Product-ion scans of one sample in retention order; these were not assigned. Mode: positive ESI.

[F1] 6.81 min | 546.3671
dominant (over 20%)	104.1054, 184.0724, 251.1520, 461.2560, 487.2767
intermediate (5 to 20%)	135.0834, 270.3198, 341.3080, 342.2955, 347.2222, 430.2170, 477.2308, 488.2865, 490.2997

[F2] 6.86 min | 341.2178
dominant (over 20%)	133.0995, 137.0595, 231.1730
intermediate (5 to 20%)	105.0609, 107.0858, 109.0646, 127.0755, 131.0848, 137.1293, 146.0706, 175.1150, 191.1386, 213.1618, 242.9386

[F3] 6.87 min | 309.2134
dominant (over 20%)	121.0135, 137.0588
intermediate (5 to 20%)	91.0609, 102.0270, 133.0995, 138.0640, 151.0383, 157.1001, 163.1109, 179.1066, 223.0336, 255.8772, 260.0036, 307.1083

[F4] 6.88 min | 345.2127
dominant (over 20%)	147.0851, 148.0812, 155.0638, 219.1013, 246.9222
intermediate (5 to 20%)	95.0987, 109.1032, 177.1128, 191.1248, 199.1536, 249.1319, 262.1388, 306.2267, 327.2269

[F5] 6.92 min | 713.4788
dominant (over 20%)	363.2109, 364.2088, 373.2370, 466.3478, 511.3077
intermediate (5 to 20%)	104.1070, 171.0570, 256.1800, 294.1350, 359.1955, 359.2219, 365.2292, 374.2275, 374.2509

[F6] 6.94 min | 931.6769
dominant (over 20%)	466.3273, 467.3287
intermediate (5 to 20%)	104.1020, 198.0568, 198.1324, 226.9532, 288.9222, 448.3128, 465.3553, 467.3829, 533.3544, 577.3425, 611.2325, 639.2377

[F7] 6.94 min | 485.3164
dominant (over 20%)	445.2678
intermediate (5 to 20%)	176.9900, 271.0814, 294.3165, 312.3246, 330.1587, 427.2625, 446.2750, 461.2184
minor (up to 5%)	192.9838, 299.2149, 367.2094, 400.0544, 483.3662

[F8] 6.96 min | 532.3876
dominant (over 20%)	104.1062, 473.2991
intermediate (5 to 20%)	180.9649, 204.0387, 205.0891, 223.9974, 260.0258, 261.1020, 317.1105, 330.2720, 389.0094, 473.3589, 473.4273, 474.3015

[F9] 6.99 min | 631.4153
dominant (over 20%)	327.1917, 328.1952
intermediate (5 to 20%)	135.1138, 183.1078, 184.0668, 213.1065, 231.1820, 274.1042, 290.9588, 331.2236, 430.9943, 457.2507, 466.3473, 629.3932

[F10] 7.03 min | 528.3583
dominant (over 20%)	106.0640, 124.0757, 124.9976, 204.0409
intermediate (5 to 20%)	125.0802, 149.1340, 181.0246, 183.0270, 238.9380, 260.0645, 327.1789, 339.7501, 369.1948, 376.6738

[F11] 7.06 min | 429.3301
dominant (over 20%)	104.1102, 111.0787, 171.9953, 187.0147, 203.0651, 204.1443, 214.0898, 232.9224, 239.0551, 258.1426, 265.1214, 387.2183, 390.1885, 391.1995

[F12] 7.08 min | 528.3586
dominant (over 20%)	106.0638, 123.1176, 124.0745, 164.0805, 175.1544, 181.0250, 186.0325, 297.6775, 303.1275, 342.2120, 351.2355, 399.1785, 429.2808, 473.2917

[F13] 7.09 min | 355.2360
dominant (over 20%)	105.0683, 117.0686, 131.0849, 134.0966, 135.1007, 136.1124, 141.0676, 145.1016, 148.1087, 157.0995, 159.1166, 173.1345, 186.1288, 214.1585

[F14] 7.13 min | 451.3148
dominant (over 20%)	204.1105, 332.1926, 333.2032, 415.2813, 433.2895, 434.2876
intermediate (5 to 20%)	184.9993, 195.1047, 251.1608, 253.1785, 322.1742, 357.2059, 400.2504, 401.2635

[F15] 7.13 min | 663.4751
dominant (over 20%)	331.2257, 355.2246, 356.2238
intermediate (5 to 20%)	211.1472, 221.0202, 289.1118, 328.1917, 332.2378, 333.2741, 357.2282, 401.2656, 421.2338, 585.2985, 603.4688

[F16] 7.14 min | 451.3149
dominant (over 20%)	147.0405, 332.1970, 400.2571, 401.2665, 415.2828, 433.2934, 434.2979, 435.3021
intermediate (5 to 20%)	133.0857, 251.1569, 317.1144, 333.1982, 357.2024, 383.2491

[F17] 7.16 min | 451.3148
dominant (over 20%)	111.0409, 147.0405, 183.0702, 237.1524, 332.1978, 333.2012, 357.1899, 357.2163, 400.2609, 415.2814, 415.3388, 416.2870, 433.2922, 434.3032

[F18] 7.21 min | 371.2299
dominant (over 20%)	141.0661, 169.0981, 245.1160
intermediate (5 to 20%)	120.0348, 155.0739, 159.1173, 197.1114, 199.0216, 216.1800, 237.1084, 246.1226, 259.0529, 304.8910, 315.1508

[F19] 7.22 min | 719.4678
dominant (over 20%)	184.0687, 215.1191, 245.1147, 321.2320, 353.2158, 371.1865, 371.2159, 372.1897, 543.3891, 658.4355
intermediate (5 to 20%)	194.1025, 215.1453, 372.2309, 584.8895

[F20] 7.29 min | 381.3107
dominant (over 20%)	123.0786, 133.0998, 135.0786, 137.1316, 139.0726, 153.1258, 155.1057, 179.1423, 293.2102, 293.2828, 303.2686, 321.2787, 349.2740, 350.2759

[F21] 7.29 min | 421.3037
dominant (over 20%)	137.0941, 332.1902, 403.2762, 404.2841
intermediate (5 to 20%)	105.0645, 107.0897, 122.0335, 123.0779, 147.0380, 197.0410, 203.1072, 231.0728, 245.0894, 355.1738

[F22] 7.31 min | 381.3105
dominant (over 20%)	123.0774, 135.0766, 149.1327, 179.1405, 181.1169, 191.1453, 193.1554, 251.1985, 293.2079, 303.2652, 321.2769, 331.2649, 349.2706, 350.2758

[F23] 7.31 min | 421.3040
dominant (over 20%)	403.2773
intermediate (5 to 20%)	105.0683, 142.0403, 147.0427, 156.0609, 190.0990, 192.1708, 204.1079, 256.0861, 332.1952, 335.1934, 367.1964, 404.2815, 405.2924

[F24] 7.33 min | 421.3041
dominant (over 20%)	403.2798, 404.2831
intermediate (5 to 20%)	125.0930, 147.0446, 149.0176, 175.1490, 201.0052, 204.1107, 311.1841, 316.1362, 332.1979, 352.8407, 385.2937, 405.2810

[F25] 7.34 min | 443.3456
dominant (over 20%)	109.0967, 181.0852, 194.8928, 195.1013, 197.0739, 197.1582, 224.9632, 331.1148, 331.1619, 337.1390, 351.0337, 363.2870, 369.1444, 405.2809

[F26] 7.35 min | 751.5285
dominant (over 20%)	353.2090, 403.2816, 421.2944
intermediate (5 to 20%)	141.0746, 191.1821, 354.2179, 385.2648, 404.2820, 419.2130, 421.6614, 422.2958, 435.2594, 483.8708, 749.4384

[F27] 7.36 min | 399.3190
dominant (over 20%)	95.0851, 123.1112, 144.0906, 159.1197, 161.1369, 165.1225, 165.1660, 173.0827, 177.1269, 210.0612, 224.9070, 264.9399, 324.2349, 374.9148

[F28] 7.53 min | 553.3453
dominant (over 20%)	105.0695, 123.0441, 125.0930, 133.0989, 157.1005, 171.1175, 175.0734, 181.1002, 183.1162, 209.1316, 211.1464, 237.1622, 277.1943, 290.2034

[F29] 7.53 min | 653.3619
dominant (over 20%)	175.0728, 501.2687, 531.3166, 549.3350, 557.2977, 558.2991, 561.2754, 575.3122, 576.3155, 591.3466, 593.3223, 594.3401, 635.3321, 636.3352

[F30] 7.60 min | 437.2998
dominant (over 20%)	221.1134, 349.2021, 403.2785
intermediate (5 to 20%)	123.1158, 140.0699, 150.0300, 235.1360, 246.9131, 277.1476, 278.9097, 333.2089, 343.1635, 372.2266, 404.2863

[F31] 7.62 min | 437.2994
dominant (over 20%)	349.1974, 403.2821, 404.2828
intermediate (5 to 20%)	119.0795, 125.1313, 158.9642, 179.1041, 206.1312, 280.1908, 294.9104, 297.1841, 332.1871, 350.2039, 405.2932

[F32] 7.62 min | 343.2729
dominant (over 20%)	105.0703, 106.0745, 107.0859, 117.0687, 119.0850, 121.1024, 131.0867, 133.1011, 135.1184, 145.1008, 159.1171, 161.1343, 187.1509, 213.1647

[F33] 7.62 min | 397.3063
dominant (over 20%)	111.0435, 125.0609, 137.0591, 153.1274, 163.1087, 179.1445, 181.1207, 195.1355, 250.1911, 277.1726
intermediate (5 to 20%)	180.1536, 232.1760, 249.1851, 275.2062

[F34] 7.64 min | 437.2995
dominant (over 20%)	349.1961, 350.2014, 403.2822, 404.2866
intermediate (5 to 20%)	123.0760, 147.0429, 203.0992, 235.1267, 308.1487, 311.1289, 333.1970, 369.0233, 393.2531, 435.3107

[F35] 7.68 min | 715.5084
dominant (over 20%)	355.2259, 356.2220, 357.1621, 357.2317, 378.3318, 379.2201, 383.2501, 384.2630
intermediate (5 to 20%)	304.0475, 363.2736, 387.2425, 388.2998, 407.2364, 550.0441

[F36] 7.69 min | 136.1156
dominant (over 20%)	120.0808, 121.0872, 122.0908, 136.1119
intermediate (5 to 20%)	91.0498, 93.0565, 95.0680, 106.0640, 107.0985, 108.0791, 124.0785, 132.0779, 134.0935

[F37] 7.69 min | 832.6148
dominant (over 20%)	184.0847, 814.5822, 815.5992, 816.5957
intermediate (5 to 20%)	128.9562, 186.0748, 199.0867, 290.9225, 403.0508, 605.8146, 698.7200, 797.5589, 815.6592, 817.5929

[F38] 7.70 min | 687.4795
dominant (over 20%)	355.2242, 356.2264
intermediate (5 to 20%)	123.0432, 142.9514, 311.9307, 354.4222, 359.2530, 381.2470, 400.3106, 404.2704, 415.2273, 475.3009, 585.7433, 684.4269

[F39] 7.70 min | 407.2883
dominant (over 20%)	104.1070, 117.0729, 129.0534, 149.0208, 157.1057, 163.1471, 181.0649, 282.1905, 291.2247, 295.1510, 295.1812, 299.1918, 322.1252, 357.2754

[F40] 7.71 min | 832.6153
dominant (over 20%)	175.1187, 184.0850, 814.5886, 815.5908, 816.5957, 832.6053
intermediate (5 to 20%)	107.9613, 174.1377, 243.9459, 460.3394, 498.2735, 620.4017, 796.6160, 797.5881

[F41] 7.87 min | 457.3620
dominant (over 20%)	157.0655, 173.0778, 281.0677, 303.1873, 311.1151, 324.1494, 333.1000, 347.1382, 359.2411, 387.2971, 409.2708, 417.2570, 441.2774, 455.2851

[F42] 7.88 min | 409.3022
dominant (over 20%)	107.0808, 119.0830, 121.1057, 134.1037, 149.0237, 149.0954, 149.1367, 207.1038, 261.0801, 264.1666, 281.1743, 343.1930, 344.1965, 349.2072

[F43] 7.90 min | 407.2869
dominant (over 20%)	163.1502, 189.1630, 281.1697, 282.1736, 295.1523, 343.1898
intermediate (5 to 20%)	121.1024, 133.0998, 163.1108, 185.1304, 217.1669, 279.1320, 296.1415, 307.1605

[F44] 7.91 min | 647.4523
dominant (over 20%)	343.1928, 344.1948, 361.2095
intermediate (5 to 20%)	121.0634, 122.0667, 200.9548, 239.0918, 262.9125, 283.0592, 343.2919, 381.2765, 408.2761, 435.2354, 645.4644

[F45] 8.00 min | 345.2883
dominant (over 20%)	91.0535, 105.0694, 106.0727, 119.0843, 121.1010, 131.0844, 133.1012, 135.1182, 145.1039, 146.1069, 147.1144, 159.1114, 169.0998, 175.1456

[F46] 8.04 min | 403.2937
dominant (over 20%)	363.2902, 385.2696, 386.2767
intermediate (5 to 20%)	164.0298, 171.1362, 179.1446, 185.1360, 187.0282, 273.1454, 297.1872, 307.2321, 365.1490, 384.0252, 387.2813

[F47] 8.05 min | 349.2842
dominant (over 20%)	123.0791, 293.2101, 295.2348
intermediate (5 to 20%)	95.0832, 119.0838, 131.0889, 133.1052, 134.1025, 135.1138, 138.1005, 171.1168, 209.0471, 261.1827, 275.1990

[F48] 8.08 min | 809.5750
dominant (over 20%)	403.2806, 404.2847, 429.2560, 430.2586
intermediate (5 to 20%)	221.1145, 271.1137, 319.2191, 403.3485, 427.2506, 428.2482, 431.3079, 462.8164, 498.3459, 506.2047

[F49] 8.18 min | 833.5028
dominant (over 20%)	173.1196, 177.0936, 184.0741, 255.0759, 302.2073, 337.2645, 439.1143, 444.9009, 461.3503, 492.8754, 566.7049, 576.1674, 577.3670, 586.8888

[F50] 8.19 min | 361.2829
dominant (over 20%)	104.9709, 115.0539, 119.0859, 122.9772, 123.0810, 133.0628, 143.0842, 150.1250, 157.1002, 179.1420, 191.1404, 193.1493, 307.2323
intermediate (5 to 20%)	91.0533

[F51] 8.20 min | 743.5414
dominant (over 20%)	383.2561, 384.2597
intermediate (5 to 20%)	184.0787, 361.1668, 383.1677, 383.1989, 385.1727, 385.2753, 385.8643, 415.2668, 427.3046, 468.7358, 492.9058, 628.7844

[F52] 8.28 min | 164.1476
dominant (over 20%)	134.0956, 135.1044, 136.1064, 146.0801, 148.1095, 149.1159
intermediate (5 to 20%)	106.0625, 107.0527, 107.0733, 115.0537, 120.0780, 121.0827, 134.8986, 164.1446

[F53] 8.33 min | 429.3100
dominant (over 20%)	389.3014, 411.2844, 412.2912, 427.3418
intermediate (5 to 20%)	110.1095, 127.1135, 158.9613, 179.1436, 194.0577, 215.1011, 333.2467, 338.1268, 413.2571, 413.2855

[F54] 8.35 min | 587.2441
dominant (over 20%)	151.0700, 159.9642, 177.0112, 225.1129, 329.1520, 416.1187, 416.2730, 455.2357, 482.2009, 482.2359, 527.1993, 543.2338, 544.2326, 584.3593

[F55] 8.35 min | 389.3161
dominant (over 20%)	107.0888, 123.0809, 179.1424, 180.1473
intermediate (5 to 20%)	93.0659, 107.9669, 133.0994, 149.1389, 159.0794, 178.1330, 187.1506, 206.1622, 229.1590, 301.9266

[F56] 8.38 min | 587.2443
dominant (over 20%)	241.0988, 252.8737, 349.1828, 384.2620, 434.8940, 511.2052, 511.9516, 512.2131, 514.2191, 528.2369, 543.2343, 544.2380, 545.2629, 584.8536

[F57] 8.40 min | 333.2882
dominant (over 20%)	96.9628, 105.0709, 107.0815, 119.0860, 121.0995, 129.0705, 131.0838, 135.1171, 149.1352, 157.0995, 171.1166, 179.1032, 186.1385, 204.1889

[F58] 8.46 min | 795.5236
dominant (over 20%)	184.0727, 267.2076
intermediate (5 to 20%)	119.0884, 159.1176, 161.0919, 168.1468, 184.1089, 332.2264, 359.2574, 389.2505, 535.1545, 634.4381, 780.5615, 781.5638

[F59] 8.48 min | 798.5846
dominant (over 20%)	184.0739
intermediate (5 to 20%)	50.9315, 184.1137, 185.0791, 257.2096, 302.8992, 321.2494, 395.8974, 443.1390, 461.2854, 780.5424, 781.5634, 782.5251, 794.6470

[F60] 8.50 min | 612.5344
dominant (over 20%)	123.1174, 195.1750, 239.2379, 297.2054, 566.2286
intermediate (5 to 20%)	107.0833, 111.0783, 113.1307, 129.9834, 220.9394, 241.0708, 257.2375, 356.2767, 609.3473

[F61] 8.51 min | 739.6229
dominant (over 20%)	381.2958, 382.3005
intermediate (5 to 20%)	184.0725, 226.9502, 421.2811
minor (up to 5%)	107.9625, 144.0758, 181.0850, 247.8773, 332.9168, 379.3271, 379.9281, 385.2661, 610.7728

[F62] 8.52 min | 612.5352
dominant (over 20%)	141.1644, 144.0997, 149.0608, 165.1630, 184.0700, 195.1764, 213.1495, 239.2369, 253.1048, 297.2040, 303.1721, 393.2635, 415.2697, 545.5882

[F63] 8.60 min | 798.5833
dominant (over 20%)	184.0724, 333.2357
intermediate (5 to 20%)	157.0975, 171.1166, 173.1361, 185.0760, 186.0762, 212.1574, 267.2115, 279.1917, 288.9239, 302.1513, 359.2514, 635.4601

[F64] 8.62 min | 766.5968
dominant (over 20%)	184.0733
intermediate (5 to 20%)	123.0648, 158.9606, 185.0760, 226.9455, 288.9290, 335.1658, 403.2905, 542.3221
minor (up to 5%)	338.1236, 374.9071, 381.2845, 385.2547

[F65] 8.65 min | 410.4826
dominant (over 20%)	109.1032, 122.1019, 123.0427, 145.0213, 150.1297, 154.9919, 158.1921, 210.1851, 214.2527, 242.2809, 252.1596, 253.1434, 270.3148, 363.1740

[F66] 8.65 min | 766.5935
dominant (over 20%)	184.0732
intermediate (5 to 20%)	185.0754, 431.3042
minor (up to 5%)	124.9985, 186.0767

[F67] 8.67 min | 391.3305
dominant (over 20%)	119.0814, 121.0987, 123.0786, 123.1172, 161.1341, 179.1430, 180.1440
intermediate (5 to 20%)	105.0706, 111.0770, 137.0911, 139.1087, 194.1629, 304.2198, 359.2979

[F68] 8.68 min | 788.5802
dominant (over 20%)	184.0707, 226.9543, 385.2338, 386.2399, 387.2391, 425.3361, 431.3076, 583.4955, 729.4849, 730.4807
intermediate (5 to 20%)	146.9817, 163.0750, 185.0730, 448.9639

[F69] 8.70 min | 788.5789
dominant (over 20%)	184.0712, 226.9480, 385.2291, 605.4871, 729.4725, 730.4721
intermediate (5 to 20%)	146.9833, 385.3279, 425.3364, 427.3446, 428.2790, 465.1179, 503.8382, 583.5099

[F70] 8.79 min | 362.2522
dominant (over 20%)	100.9324, 104.9668, 109.1032, 121.0267, 123.0803, 149.0207, 158.9666, 159.9744, 179.1440, 209.0730, 232.0514, 345.1420, 346.2077, 355.2195

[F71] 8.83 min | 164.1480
dominant (over 20%)	120.0777, 134.0952, 135.1031, 136.1052, 148.1096, 149.1171
intermediate (5 to 20%)	95.0773, 107.0714, 115.0548, 116.9735, 118.0652, 119.0664, 146.0923, 147.0875

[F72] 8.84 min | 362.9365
dominant (over 20%)	109.0201, 122.9743, 158.9636, 177.1252, 177.1463, 226.9561, 232.1605, 234.1084, 248.1089, 301.8784, 303.2215, 331.2657, 361.1328, 361.2420

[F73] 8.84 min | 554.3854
dominant (over 20%)	130.0564, 152.9521, 158.9615, 171.0621, 194.8767, 200.9521, 216.9266, 259.1347, 345.1716, 354.2187, 354.2861, 384.8446, 438.8428, 518.3401

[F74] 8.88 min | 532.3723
dominant (over 20%)	132.9823, 158.9645, 168.1049, 209.1102, 217.0525, 251.1651, 281.0905, 295.2551, 327.2447, 365.1906, 431.3372, 529.3582, 529.9949, 530.3971

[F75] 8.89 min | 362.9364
dominant (over 20%)	109.0637, 120.0892, 149.0229, 150.0249, 158.9636, 179.1411, 226.9538, 254.2529, 289.2502, 303.2352, 307.2239, 316.1509, 360.3501, 361.2499

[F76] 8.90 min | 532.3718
dominant (over 20%)	128.9529, 145.0040, 176.0348, 200.9491, 226.9476, 242.9623, 243.9404, 311.9312, 333.1925, 349.2716, 430.8852, 431.3025, 529.3563, 530.3895

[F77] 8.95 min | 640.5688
dominant (over 20%)	98.1031, 107.9669, 136.1173, 139.1479, 153.1663, 177.1585, 195.1796, 224.1644, 226.9477, 297.2057, 509.3219, 593.2498, 637.4572, 638.5297

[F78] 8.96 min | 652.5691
dominant (over 20%)	95.0851, 107.9607, 133.1040, 158.9665, 163.1515, 165.1659, 225.0144, 235.1325, 243.9414, 281.1673, 309.2148, 435.3725, 518.3036, 646.2100

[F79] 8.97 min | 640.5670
dominant (over 20%)	297.2041, 298.2127, 638.5264
intermediate (5 to 20%)	195.1750, 196.1793, 213.1795, 216.9210, 217.1028, 217.9217, 226.9504, 261.2184, 285.2838, 341.1866, 356.2822

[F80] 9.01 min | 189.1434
dominant (over 20%)	134.0951, 149.1175, 160.1206
intermediate (5 to 20%)	105.0689, 117.0705, 118.9688, 132.0730, 135.0969, 146.0869, 148.1152, 150.1253, 159.1073, 172.1103, 189.1410

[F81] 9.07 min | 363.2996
dominant (over 20%)	95.0837, 109.0997, 119.0837, 121.0983, 123.0797, 123.1173, 137.0931, 147.1193, 165.1257, 173.1301, 179.1414, 275.1995, 307.2269, 331.2584

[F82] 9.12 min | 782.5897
dominant (over 20%)	184.0736, 765.5574
intermediate (5 to 20%)	185.0787, 200.9481, 216.9292, 226.9475, 268.9585, 281.9351, 303.9007, 310.9212, 570.8375, 620.3878, 764.5540, 778.5619

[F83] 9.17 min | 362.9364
dominant (over 20%)	122.9742, 137.0639, 158.9641, 167.9216, 188.1100, 191.1548, 193.0830, 243.0934, 275.2055, 294.9404, 331.2637, 359.2589, 361.2433, 361.3242

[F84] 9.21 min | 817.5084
dominant (over 20%)	117.0532, 158.9620, 243.9449, 265.9615, 360.3306, 366.9389, 389.2144, 393.2986, 515.9238, 516.2675, 758.5343, 759.4883, 759.5355, 768.4326

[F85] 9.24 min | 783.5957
dominant (over 20%)	393.2972, 394.3011, 413.2649, 414.2679
intermediate (5 to 20%)	184.0737, 395.3068

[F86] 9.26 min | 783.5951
dominant (over 20%)	393.2956, 394.2983, 413.2643
intermediate (5 to 20%)	184.0742, 395.3071, 414.2670

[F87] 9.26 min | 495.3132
dominant (over 20%)	150.1296, 153.0529, 158.9649, 165.1658, 176.1515, 184.8921, 244.0967, 328.1848, 353.1216, 363.6593, 418.4397, 475.2422, 486.8792, 493.2189

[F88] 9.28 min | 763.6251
dominant (over 20%)	184.0727, 393.2955, 394.3005
intermediate (5 to 20%)	336.9308, 421.9016
minor (up to 5%)	107.9650, 185.0756, 235.1572, 268.9428, 393.4229, 393.4584, 430.9336, 464.8748, 695.4969

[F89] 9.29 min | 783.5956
dominant (over 20%)	184.0761, 393.2962, 394.2977, 413.2650, 414.2702
intermediate (5 to 20%)	200.9550, 209.0846, 226.9532, 239.9577, 336.9209, 394.6673, 396.2820, 415.2022, 695.4916

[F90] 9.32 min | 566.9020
dominant (over 20%)	158.9608, 226.9509, 237.1173, 294.9257, 294.9527, 379.1734
intermediate (5 to 20%)	164.0680, 173.0796, 184.8873, 335.1767, 367.0148, 369.2715, 409.2540, 413.2779

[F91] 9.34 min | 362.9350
dominant (over 20%)	150.0201, 150.1273, 158.9647, 176.9742, 177.0298, 181.9570, 226.9530, 331.2645, 361.1440, 361.2482
intermediate (5 to 20%)	264.1306, 264.1953, 347.3231, 360.3578

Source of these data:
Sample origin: Acropora yongei
Instrument: maXis
Study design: Acropora yongei corals were examined for changes in platelet-activating factor (PAF) and related lipids under tissue growth, shading versus higher UV light, and competitive interactions.
Material: coral tissue extract
Extract: 70% methanol
Method: C18 UPLC, positive ESI, maXis Q-TOF
Data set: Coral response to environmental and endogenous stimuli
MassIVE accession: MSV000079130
